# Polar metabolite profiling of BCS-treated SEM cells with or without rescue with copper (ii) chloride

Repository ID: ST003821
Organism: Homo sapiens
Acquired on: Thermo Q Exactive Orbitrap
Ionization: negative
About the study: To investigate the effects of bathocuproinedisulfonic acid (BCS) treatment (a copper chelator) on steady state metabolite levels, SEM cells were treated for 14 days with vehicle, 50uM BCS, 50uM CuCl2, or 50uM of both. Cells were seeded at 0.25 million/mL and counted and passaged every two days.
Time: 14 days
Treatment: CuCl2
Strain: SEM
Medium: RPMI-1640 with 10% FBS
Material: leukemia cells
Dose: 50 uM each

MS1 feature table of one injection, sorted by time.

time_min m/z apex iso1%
12.20 335.062 2.6e5 17
12.20 506.929 2.1e5 -
12.20 520.909 1.5e5 -
12.20 153.019 1.4e5 -
12.20 493.946 1.3e5 41
12.20 183.012 1.1e5 -
12.22 191.029 3.0e5 -
12.22 131.035 2.6e5 -
12.22 535.883 1.8e5 -
12.22 191.090 1.6e5 -
12.22 223.025 1.5e5 -
12.22 231.000 1.5e5 -
12.22 200.174 1.0e5 -
12.25 85.029 4.3e5 -
12.25 244.046 2.7e5 -
12.25 197.009 2.4e5 -
12.25 229.036 2.4e5 -
12.25 339.057 1.0e5 -
12.27 310.989 6.0e5 -
12.27 290.968 3.9e5 -
12.27 174.013 2.0e5 -
12.27 197.911 1.8e5 -
12.27 189.041 1.8e5 -
12.27 212.989 1.3e5 -
12.30 207.015 1.9e6 7
12.30 197.976 3.3e5 -
12.30 119.035 1.1e5 -
12.32 309.992 1.4e5 -
12.32 163.025 1.3e6 6
12.32 106.996 1.1e6 -
12.32 388.966 3.7e5 12
12.32 187.025 1.4e5 -
12.35 363.038 2.9e5 23
12.35 169.015 1.2e5 -
12.35 387.970 1.1e5 -
12.37 197.975 1.0e6 -
12.37 321.047 8.3e5 -
12.37 151.994 5.7e5 -
12.37 259.046 3.4e5 -
12.37 277.057 2.8e5 6
12.39 338.989 7.5e5 -
12.40 108.003 8.3e5 11
12.40 604.071 2.8e5 20
12.40 199.348 1.9e5 -
12.40 360.971 1.7e5 -
12.40 161.046 1.5e5 -
12.40 263.976 1.1e5 -
12.43 197.977 1.6e6 -
12.43 175.025 1.1e6 -
12.43 110.991 1.1e6 -
12.43 198.060 9.3e5 -
12.43 198.002 4.9e5 -
12.43 157.014 3.7e5 -
12.43 205.035 3.0e5 -
12.43 139.994 2.9e5 -
12.43 154.047 2.2e5 -
12.43 297.912 2.1e5 -
12.43 153.988 1.9e5 -
12.43 185.118 1.8e5 -
12.43 154.994 1.6e5 -
12.43 196.643 1.6e5 -
12.43 107.991 1.5e5 -
12.43 322.050 1.2e5 -
12.43 118.041 1.2e5 -
12.43 235.046 1.2e5 -
12.43 494.970 1.0e5 -
12.45 418.963 3.2e5 -
12.45 481.977 1.9e6 -
12.45 198.986 1.2e6 -
12.45 213.982 1.1e6 -
12.45 122.991 8.8e5 -
12.45 151.994 8.7e5 -
12.45 136.994 6.0e5 -
12.45 135.986 3.8e5 -
12.45 167.989 2.4e5 -
12.45 235.943 1.5e5 -
12.45 78.959 1.4e5 -
12.45 98.490 1.3e5 -
12.45 402.011 1.2e5 -
12.45 125.007 1.2e5 -
12.45 163.062 1.1e5 -
12.45 99.045 1.0e5 -
12.47 503.946 4.4e5 -
12.48 197.979 1.4e6 -
12.48 219.969 8.8e5 10
12.48 227.020 3.6e5 -
12.48 286.919 3.5e5 -
12.48 168.984 3.4e5 -
12.48 197.971 3.3e5 -
12.48 212.002 3.3e5 -
12.48 124.994 2.3e5 -
12.48 198.004 2.2e5 -
12.48 288.917 1.9e5 -
12.48 253.035 1.8e5 -
12.48 503.961 1.7e5 -
12.48 297.026 1.5e5 -
12.48 275.935 1.2e5 -
12.50 239.020 2.6e5 5
12.50 462.897 1.2e5 14
12.50 169.992 1.0e6 -
12.50 138.986 3.5e5 -
12.50 482.980 2.9e5 -
12.50 226.018 2.7e5 -
12.50 199.345 2.0e5 -
12.50 98.025 1.8e5 -
12.50 405.068 1.7e5 -
12.50 373.042 1.5e5 -
12.50 155.072 1.1e5 -
12.53 251.470 5.8e5 16
12.53 154.004 3.3e5 -
12.53 259.961 3.0e5 -
12.53 349.042 2.0e5 -
12.53 131.035 1.7e5 -
12.53 377.036 1.3e5 -
12.53 260.475 1.1e5 -
12.57 380.052 1.5e5 -
12.58 381.049 6.9e5 13
12.58 198.064 2.5e5 -
12.58 337.041 1.9e5 7
12.58 185.003 1.9e5 -
12.58 250.145 1.3e5 -
12.58 408.981 1.3e5 16
12.58 200.174 1.2e5 -
12.58 197.959 1.1e5 -
12.60 245.030 7.4e5 11
12.60 385.042 1.8e5 -
12.60 319.031 1.4e5 -
12.60 183.103 1.2e5 -
12.60 141.092 1.1e5 -
12.63 91.022 1.8e6 -
12.63 304.079 3.6e5 12
12.63 122.033 1.1e5 -
12.63 161.046 1.1e5 -
12.67 289.020 3.0e5 -
12.68 127.004 3.4e5 -
12.72 275.041 3.3e5 11
12.72 343.031 1.9e5 18
12.73 201.004 2.9e5 -
12.73 327.036 2.3e5 23
12.75 307.031 1.5e5 -
12.78 305.052 2.5e5 13
12.78 161.009 2.2e5 -
12.78 283.046 1.9e5 -
12.78 255.015 1.7e5 -
12.78 422.088 1.4e5 -
12.78 317.052 1.3e5 -
12.78 321.967 1.2e5 -
12.78 201.041 1.1e5 -
12.80 295.885 3.2e5 10
12.81 357.047 8.9e5 16
12.81 313.057 3.8e5 15
12.81 209.009 3.2e5 -
12.81 445.063 1.1e5 -
12.83 219.015 2.6e5 -
12.83 545.065 1.8e5 27
12.86 253.985 2.1e5 -
12.88 116.983 1.7e6 3
12.88 169.014 1.3e5 -
12.88 170.994 1.2e5 -
12.91 216.015 1.3e5 -
12.93 252.981 1.8e6 -
12.93 251.974 1.3e5 -
12.96 236.020 1.4e5 22
13.01 189.004 1.0e6 6
13.01 233.031 5.3e5 -
13.01 197.009 3.8e5 -
13.03 375.058 3.4e5 18
13.03 145.014 1.8e5 -
13.06 381.032 7.5e5 14
13.06 162.894 1.3e5 -
13.08 353.037 3.1e5 -
13.08 242.873 1.7e5 -
13.08 239.872 1.6e5 -
13.08 198.005 1.3e5 -
13.10 545.950 1.3e5 -
13.11 271.010 3.7e5 12
13.11 309.047 2.7e5 -
13.11 157.051 1.4e5 -
13.11 565.937 1.2e5 -
13.11 329.052 1.1e5 -
13.11 574.907 1.1e5 20
13.13 345.047 1.9e5 -
13.13 331.031 1.3e5 -
13.14 521.983 1.5e6 12
13.14 273.025 5.1e5 13
13.14 238.870 3.4e5 -
13.14 237.871 3.0e5 -
13.14 271.473 2.2e5 -
13.14 243.015 1.8e5 -
13.14 236.871 1.6e5 -
13.16 543.952 7.0e5 25
13.16 579.029 3.6e5 21
13.16 234.872 2.7e5 -
13.16 124.988 1.1e5 -
13.19 240.871 4.5e5 -
13.19 229.959 1.9e5 -
13.21 231.015 9.9e5 8
13.21 159.030 8.3e5 7
13.24 261.025 5.6e5 10
13.24 245.030 3.2e5 10
13.24 189.041 2.5e5 -
13.26 313.998 4.1e5 12
13.29 187.966 1.4e5 -
13.31 227.020 1.8e5 -
13.34 255.015 6.0e5 10
13.34 203.020 1.8e5 -
13.34 151.004 1.6e5 -
13.34 135.971 1.5e5 -
13.34 211.025 1.3e5 -
13.34 287.041 1.3e5 -
13.34 153.019 1.2e5 -
13.36 217.036 1.5e5 -
13.39 215.997 3.0e5 -
13.39 257.030 2.3e5 12
13.41 215.020 1.6e5 -
13.47 213.004 3.0e5 -
13.47 220.025 1.1e5 -
13.49 258.921 3.3e5 -
13.52 228.999 1.2e5 -
13.54 367.052 1.0e5 -
13.54 228.932 1.0e5 -
13.62 140.983 7.3e5 6
13.62 225.004 1.5e5 -
13.62 313.931 1.4e5 -
13.64 193.014 2.2e5 -
13.67 320.896 1.2e5 -
13.72 276.932 1.7e5 -
13.75 232.925 4.8e5 -
13.75 173.958 2.9e5 14
13.75 310.902 1.2e5 -
13.75 292.892 1.1e5 -
13.75 235.954 1.1e5 -
13.80 236.106 1.7e5 -
13.87 271.010 1.1e5 -
13.89 227.020 1.1e5 -
13.90 146.046 1.6e5 -
13.90 427.053 1.1e5 -
13.90 423.040 1.1e5 -
13.90 501.017 1.0e5 -
13.92 342.045 1.9e6 12
13.92 110.025 5.8e5 -
13.92 216.051 5.2e5 -
13.92 159.528 5.1e5 -
13.92 364.027 5.0e5 12
13.92 663.116 4.6e5 28
13.92 424.036 4.2e5 20
13.92 502.013 3.6e5 22
13.92 284.041 3.2e5 9
13.92 685.101 2.6e5 30
13.92 419.988 2.5e5 22
13.92 358.019 2.3e5 -
13.92 172.062 1.8e5 -
13.92 641.135 1.6e5 19
13.92 380.000 1.3e5 -
13.92 707.083 1.2e5 -
13.92 159.066 1.2e5 -
13.92 440.010 1.1e5 -
13.92 170.028 1.0e5 -
13.95 196.062 2.1e5 -
13.95 386.009 1.7e5 -
13.97 157.014 2.8e5 -
13.97 243.015 1.2e5 -
14.05 153.113 3.3e5 -
14.07 259.010 2.1e5 -
14.10 187.025 1.1e5 -
14.15 235.954 1.2e5 -
14.23 166.054 7.2e5 -
14.30 272.883 1.6e6 -
14.30 350.861 3.2e5 24
14.30 192.912 2.5e5 -
14.33 274.880 1.4e5 -
14.43 131.083 8.7e5 -
14.43 195.906 8.4e5 -
14.43 273.883 3.2e5 -
14.43 117.929 2.8e5 -
14.43 196.903 2.0e5 -
14.48 174.108 2.9e5 -
14.50 131.083 1.0e6 6
14.50 163.074 3.7e5 -
14.50 154.062 1.4e5 -
14.52 369.199 2.2e5 -
14.53 195.086 5.8e5 7
14.53 138.094 4.1e5 -
14.53 205.095 2.7e5 -
14.53 178.060 2.6e5 -
14.53 235.079 2.1e5 -
14.53 379.207 1.8e5 -
14.55 199.098 1.2e5 -
14.55 187.071 1.0e5 -
14.58 182.109 1.1e5 -
14.62 233.972 1.2e5 -
14.68 294.180 2.3e5 -
14.86 232.925 7.3e5 -
14.86 209.009 1.5e5 -
14.91 298.914 2.0e5 -
15.03 154.948 1.3e6 -
15.03 166.054 7.2e5 -
15.11 381.970 2.1e5 -
15.11 313.931 1.6e5 21
15.11 235.954 1.3e5 -
15.11 252.999 1.3e5 -
15.11 233.924 1.2e5 -
15.14 89.024 6.2e5 -
15.21 166.054 6.9e5 -
15.23 381.988 1.4e5 -
15.29 155.947 1.3e5 -
15.34 213.982 2.7e5 -
15.39 89.024 6.4e5 -
15.44 378.988 3.8e5 17
15.59 156.943 1.9e5 -
15.65 166.054 6.7e5 -
15.70 155.000 1.0e5 -
15.72 245.954 1.5e5 -
15.79 444.948 4.9e5 18
15.80 138.002 1.1e5 -
15.87 351.003 2.4e5 14
15.90 166.054 6.8e5 -
15.90 271.987 1.4e5 -
16.00 208.935 1.6e5 -
16.00 184.992 1.0e5 -
16.03 336.899 1.9e5 -
16.03 200.986 1.3e5 -
16.05 166.054 6.8e5 7
16.08 467.142 1.8e5 -
16.13 221.155 1.2e5 -
16.15 214.984 1.6e5 -
16.18 89.024 6.0e5 -
16.23 231.975 4.7e5 -
16.31 194.940 1.3e5 -
16.31 283.962 1.2e5 -
16.33 310.902 2.2e5 -
16.36 166.054 6.6e5 -
16.36 169.098 1.1e5 -
16.41 406.903 8.6e5 -
16.41 408.900 1.2e5 -
16.46 407.902 1.6e5 -
16.48 261.966 1.3e6 8
16.48 173.958 3.6e5 -
16.48 292.892 2.6e5 -
16.48 170.997 2.2e5 -
16.48 484.880 2.1e5 -
16.50 392.864 1.4e5 -
16.59 89.024 5.7e5 -
16.71 166.054 6.7e5 -
16.71 89.024 5.4e5 -
16.74 313.931 1.7e5 -
16.81 91.022 1.8e6 -
16.81 166.054 6.8e5 -
16.81 89.024 6.5e5 -
16.89 328.925 5.9e5 -
16.94 166.054 6.8e5 -
17.04 90.971 2.4e5 -
17.17 174.955 2.4e5 -
17.22 80.965 4.1e5 -
17.40 235.954 1.4e5 -
17.43 250.948 3.7e5 -
17.50 172.970 3.1e5 -
17.50 314.886 2.4e5 -
17.63 89.024 5.9e5 -
17.66 180.958 1.1e5 -
17.66 414.846 1.1e5 -
17.68 259.984 1.2e5 -
17.68 239.140 1.1e5 -
17.76 166.054 6.2e5 -
17.86 166.054 6.0e5 -
17.86 94.993 5.5e5 -
17.86 154.960 2.4e5 -
17.86 254.919 2.1e5 -
18.02 354.879 1.5e5 -
18.04 100.986 3.5e5 -
18.09 194.952 1.1e5 -
18.12 204.913 1.5e5 -
18.14 376.861 1.4e5 -
18.17 310.878 1.5e5 -
18.20 162.960 1.8e6 -
18.25 384.876 1.2e5 -
18.32 89.024 6.4e5 -
18.32 852.722 1.7e5 -
18.32 789.742 1.2e5 -
18.35 138.020 6.7e5 -
18.35 739.763 1.5e5 -
18.37 163.014 2.0e5 -
18.37 772.750 2.0e5 -
18.37 803.073 1.8e5 -
18.37 860.387 1.7e5 -
18.37 133.087 1.5e5 -
18.37 825.397 1.4e5 -
18.37 979.349 1.1e5 -
18.40 127.040 1.4e5 -
18.40 838.397 1.1e5 -
18.42 162.952 5.8e5 -
18.42 82.974 5.0e5 -
18.42 372.894 3.7e5 -
18.42 162.904 3.5e5 -
18.42 232.925 2.8e5 -
18.42 931.195 1.8e5 -
18.42 115.001 1.8e5 -
18.42 350.870 1.4e5 -
18.42 311.891 1.3e5 -
18.42 79.865 1.2e5 -
